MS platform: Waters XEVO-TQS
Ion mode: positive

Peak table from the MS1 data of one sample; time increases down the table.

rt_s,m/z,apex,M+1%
416,401.907,1.3e7,-
416,666.208,1.2e7,-
416,666.400,1.1e7,-
417,761.131,1.4e7,-
417,686.371,1.4e7,-
417,709.990,1.3e7,-
417,343.782,1.2e7,-
418,666.016,1.2e7,-
418,665.888,1.2e7,-
420,357.033,1.4e7,-
420,402.163,1.2e7,-
420,459.839,1.2e7,-
421,666.080,1.4e7,-
422,145.131,1.4e7,-
422,118.177,1.3e7,-
423,799.215,1.4e7,-
423,144.747,1.2e7,-
424,239.882,1.6e7,-
424,401.971,1.4e7,-
424,402.291,1.4e7,-
424,430.457,1.2e7,-
427,356.905,1.4e7,-
427,798.319,1.3e7,-
427,666.144,1.2e7,-
428,621.850,1.3e7,-
430,445.885,1.4e7,-
430,341.285,1.3e7,-
432,145.003,1.4e7,-
432,139.753,1.3e7,-
433,144.875,1.4e7,-
434,139.689,1.3e7,-
434,117.985,1.3e7,-
435,761.195,1.3e7,-
436,239.882,1.4e7,-
438,445.949,1.3e7,-
438,402.035,1.3e7,-
439,666.080,1.5e7,-
440,161.584,1.5e7,-
440,144.747,1.3e7,-
440,343.974,1.3e7,-
440,140.137,1.2e7,-
441,356.649,1.2e7,-
442,622.490,1.3e7,-
444,750.890,1.6e7,-
444,117.921,1.4e7,-
444,761.131,1.3e7,-
444,402.227,1.3e7,-
444,268.434,1.3e7,-
444,144.811,1.2e7,-
444,533.709,1.2e7,-
446,343.654,1.4e7,-
446,402.099,1.3e7,-
446,446.205,1.3e7,-
446,490.437,1.3e7,-
447,751.274,1.4e7,-
447,710.310,1.3e7,-
447,686.307,1.3e7,-
448,489.797,1.3e7,-
449,343.974,1.4e7,-
450,340.133,1.2e7,-
451,343.782,1.5e7,-
452,750.506,1.2e7,-
454,342.181,1.3e7,-
455,343.910,1.5e7,-
455,326.369,1.3e7,-
455,709.925,1.1e7,-
456,339.365,1.6e7,-
456,751.210,1.6e7,-
457,326.754,1.3e7,-
458,326.690,1.5e7,-
458,761.131,1.3e7,-
458,754.218,1.3e7,-
459,326.498,1.5e7,-
460,250.381,1.4e7,-
460,445.885,1.3e7,-
460,358.313,1.2e7,-
461,402.355,1.4e7,-
461,326.946,1.4e7,-
461,326.818,1.2e7,-
462,665.824,1.6e7,-
462,446.269,1.3e7,-
464,446.141,1.5e7,-
464,239.946,1.4e7,-
464,754.026,1.3e7,-
464,402.291,1.3e7,-
464,322.528,1.1e7,-
465,144.811,1.4e7,-
465,150.253,1.4e7,-
465,760.875,1.3e7,-
465,326.882,1.3e7,-
466,750.570,1.5e7,-
466,342.181,1.3e7,-
466,710.374,1.2e7,-
467,750.826,1.6e7,-
467,750.698,1.5e7,-
467,149.932,1.4e7,-
467,149.804,1.4e7,-
467,150.317,1.3e7,-
467,327.010,1.2e7,-
468,751.082,1.6e7,-
